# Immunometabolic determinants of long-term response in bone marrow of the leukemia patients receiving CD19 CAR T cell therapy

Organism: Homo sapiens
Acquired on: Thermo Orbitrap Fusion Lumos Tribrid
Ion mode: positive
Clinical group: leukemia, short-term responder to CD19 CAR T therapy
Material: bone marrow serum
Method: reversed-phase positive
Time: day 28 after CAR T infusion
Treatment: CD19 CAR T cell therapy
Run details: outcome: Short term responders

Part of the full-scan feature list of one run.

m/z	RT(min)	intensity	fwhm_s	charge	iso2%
215.0526	1.18	9.8e5	3	-	-
141.0658	1.18	9.0e5	3	-	-
153.1273	1.18	9.0e5	33	-	-
143.0815	1.19	1.0e6	3	-	-
134.0269	1.19	1.5e6	2	-	-
268.0727	1.19	8.2e5	3	1	-
131.0815	1.19	7.7e5	3	-	-
296.0467	1.20	4.7e6	3	1	29
230.0959	1.20	4.0e6	2	-	-
174.1125	1.20	2.3e6	2	-	-
457.1688	1.20	2.1e6	2	-	-
132.0652	1.20	1.4e6	3	-	-
202.1009	1.20	1.2e6	3	-	-
252.0777	1.20	1.2e6	2	-	-
186.1061	1.20	9.2e5	2	-	-
198.1237	1.20	8.6e5	4	-	-
110.0600	1.20	8.5e5	3	-	-
389.9734	1.21	2.1e6	8	1	-
381.9862	1.21	2.1e6	6	1	33
119.0159	1.21	7.0e5	2	-	-
359.0438	1.22	4.6e6	5	1	-
176.1282	1.22	4.1e6	3	1	-
629.1527	1.22	2.6e6	7	1	-
229.1185	1.22	1.5e6	3	-	-
651.1349	1.22	1.5e6	5	1	-
347.0130	1.22	1.4e6	16	-	-
353.0356	1.22	1.3e6	3	-	-
673.1168	1.22	1.2e6	3	1	-
175.1078	1.22	1.2e6	3	-	-
682.0639	1.22	9.3e5	10	1	-
417.0027	1.24	7.1e5	5	-	-
355.0115	1.25	4.4e6	9	1	46
390.9884	1.25	1.6e6	3	-	-
392.9852	1.25	1.5e6	3	1	56
376.9934	1.25	1.3e6	4	-	-
378.9904	1.25	8.6e5	3	1	61
120.0655	1.25	6.9e5	3	-	-
146.0808	1.26	1.9e6	2	1	-
398.9892	1.26	1.6e6	7	1	11
257.0744	1.26	1.6e6	12	-	-
359.0074	1.26	1.3e6	8	-	-
420.9713	1.26	9.6e5	6	-	-
695.0517	1.26	8.9e5	4	-	-
561.0422	1.26	8.5e5	4	1	-
426.9841	1.26	7.2e5	8	-	-
691.0157	1.26	7.0e5	7	-	-
367.9914	1.27	4.5e6	11	-	-
331.0540	1.27	3.4e6	12	-	-
673.0694	1.27	2.1e6	10	1	-
539.0602	1.27	1.7e6	6	1	-
324.0016	1.27	1.5e6	11	1	-
339.0379	1.27	8.1e5	6	-	-
355.0699	1.28	6.0e6	14	1	18
242.5621	1.28	2.0e6	3	2	-
484.1167	1.28	1.8e6	3	1	-
660.0821	1.28	1.5e6	6	1	-
268.2454	1.28	1.5e6	20	-	-
147.0764	1.28	9.2e5	13	-	-
499.0675	1.28	9.0e5	7	1	-
114.0549	1.28	6.7e5	7	-	-
132.0655	1.29	4.7e6	5	1	-
651.0875	1.29	1.2e6	9	1	-
358.0005	1.29	7.8e5	6	-	-
317.0560	1.30	2.5e6	8	1	-
247.0926	1.30	2.5e6	7	1	-
393.0022	1.30	1.8e6	5	1	-
217.1047	1.30	1.5e6	11	1	-
188.1282	1.30	1.4e6	3	-	-
185.0422	1.30	1.0e6	3	-	-
349.0177	1.30	8.5e5	9	-	-
278.1233	1.30	7.4e5	3	-	-
189.0871	1.31	4.9e6	9	1	-
629.1055	1.31	2.1e6	9	1	-
638.1004	1.31	2.0e6	7	1	-
354.0412	1.31	2.0e6	7	1	-
177.0870	1.31	1.8e6	14	-	-
187.0714	1.31	1.2e6	10	-	-
703.9993	1.31	1.1e6	9	1	-
315.0971	1.31	1.1e6	9	-	-
331.0447	1.31	1.0e6	7	-	-
161.0637	1.31	6.7e5	8	-	-
158.0028	1.32	9.4e5	9	-	-
434.9916	1.32	9.0e5	7	-	-
344.0140	1.32	8.1e5	15	-	-
293.0828	1.33	1.3e6	9	-	-
682.0169	1.33	1.2e6	7	1	-
125.9864	1.33	8.8e5	3	-	-
125.1296	1.33	7.9e5	3	-	-
132.0655	1.34	3.6e6	4	-	-
921.1955	1.35	6.8e5	6	-	-
302.0198	1.36	2.1e6	15	-	-
217.1296	1.36	1.3e6	2	-	-
350.0156	1.36	7.8e5	6	-	-
148.1184	1.37	3.7e6	3	-	-
596.2678	1.37	2.1e6	3	1	-
493.1204	1.37	1.9e6	3	-	-
754.2340	1.37	1.6e6	4	-	-
132.1018	1.37	1.6e6	3	-	-
807.1457	1.37	1.3e6	4	1	-
506.1071	1.37	1.3e6	4	1	-
170.1004	1.37	1.2e6	2	-	-
178.2872	1.37	1.2e6	4	-	-
461.1480	1.37	1.1e6	4	-	-
585.2773	1.37	9.9e5	2	-	-
460.1486	1.37	9.5e5	5	-	-
586.2762	1.37	9.3e5	3	-	-
482.1303	1.37	9.0e5	3	-	-
820.1337	1.37	8.0e5	4	-	-
798.1511	1.38	2.9e6	3	1	25
496.1492	1.38	1.3e6	5	1	-
797.1550	1.38	7.2e5	3	-	-
483.1301	1.38	6.9e5	3	-	-
579.2228	1.39	3.9e6	3	1	-
463.0883	1.39	1.6e6	4	-	-
588.2180	1.39	1.0e6	2	-	-
832.1560	1.39	7.1e5	4	-	-
454.0937	1.40	3.7e6	3	1	-
126.1430	1.40	3.6e6	4	-	-
476.0753	1.40	2.6e6	3	1	-
141.9585	1.40	1.1e6	5	-	-
790.1010	1.40	1.1e6	2	-	-
571.1722	1.40	8.9e5	2	-	-
126.1476	1.40	7.6e5	3	-	-
673.0220	1.40	2.1e6	4	1	-
695.0039	1.40	1.4e6	5	1	22
269.1245	1.40	1.2e6	3	-	-
178.2902	1.40	7.7e5	2	-	-
130.0858	1.40	7.6e5	5	-	-
488.0988	1.40	7.3e5	3	-	-
335.0193	1.41	2.3e6	5	-	-
336.0186	1.41	2.0e6	5	-	-
311.0355	1.41	1.2e6	6	-	-
690.0481	1.41	1.1e6	4	-	-
203.1390	1.41	9.5e5	3	-	-
355.0251	1.42	5.2e6	5	1	-
219.0977	1.42	3.1e6	3	-	-
354.0412	1.42	2.4e6	5	1	-
293.0250	1.42	1.1e6	6	-	-
198.1576	1.42	9.0e5	3	-	-
357.0011	1.42	7.0e5	4	-	-
112.0505	1.42	6.9e5	2	-	-
189.1234	1.43	2.5e6	3	-	-
116.9662	1.43	1.2e6	3	-	-
181.0530	1.43	1.2e6	3	-	-
113.9636	1.43	9.0e5	3	-	-
148.0968	1.44	4.8e6	3	1	-
267.0588	1.44	3.5e6	3	1	-
245.0769	1.44	3.4e6	2	-	-
142.0862	1.44	2.8e6	2	-	-
209.0557	1.44	1.9e6	3	-	-
155.0451	1.44	9.3e5	3	-	-
192.1594	1.45	2.0e6	3	-	-
729.0093	1.45	7.9e5	4	1	-
393.0020	1.46	2.5e6	4	1	-
158.0028	1.46	1.4e6	5	-	-
113.9636	1.46	1.1e6	3	-	-
145.0495	1.46	1.1e6	7	-	-
370.0240	1.46	1.1e6	8	-	-
369.0247	1.46	1.0e6	9	-	-
707.0272	1.46	9.9e5	5	1	21
192.0325	1.47	4.6e6	3	1	5
158.9613	1.47	1.2e6	4	-	-
527.0247	1.47	1.1e6	4	-	-
269.0743	1.47	1.0e6	2	-	-
180.0689	1.47	7.5e5	2	-	-
561.0294	1.47	7.5e5	4	-	-
144.1018	1.48	3.2e6	3	-	-
539.0486	1.48	9.5e5	3	1	-
268.9603	1.48	8.6e5	3	-	-
270.9985	1.48	6.8e5	3	-	-
157.0971	1.49	6.0e6	2	-	-
170.0324	1.49	4.9e6	3	-	-
390.9832	1.49	3.5e6	2	-	-
543.0393	1.49	1.8e6	2	-	-
359.0458	1.49	1.8e6	2	-	-
266.9840	1.49	1.7e6	3	-	-
228.1682	1.49	1.5e6	3	-	-
375.0106	1.49	1.4e6	2	-	-
673.0712	1.49	1.4e6	3	1	-
282.1196	1.49	1.2e6	3	-	-
141.0406	1.49	1.2e6	3	-	-
398.9909	1.49	1.1e6	3	-	-
397.0439	1.49	1.0e6	3	-	-
310.1714	1.49	1.0e6	3	-	-
503.0473	1.49	9.1e5	3	-	-
170.0193	1.49	8.7e5	3	-	-
252.9880	1.49	7.7e5	3	-	-
388.2302	1.49	7.3e5	2	-	-
194.6187	1.49	6.7e5	2	-	-
229.1548	1.50	5.3e6	2	1	-
185.0305	1.50	3.8e6	2	-	-
252.1681	1.50	2.5e6	2	-	-
181.0720	1.50	2.5e6	3	-	-
393.0161	1.50	2.5e6	3	-	-
224.1734	1.50	2.4e6	2	-	-
104.0528	1.50	2.1e6	2	-	-
146.0269	1.50	2.1e6	4	-	-
166.0724	1.50	2.0e6	2	-	-
199.0825	1.50	1.9e6	3	-	-
184.1332	1.50	1.3e6	2	-	-
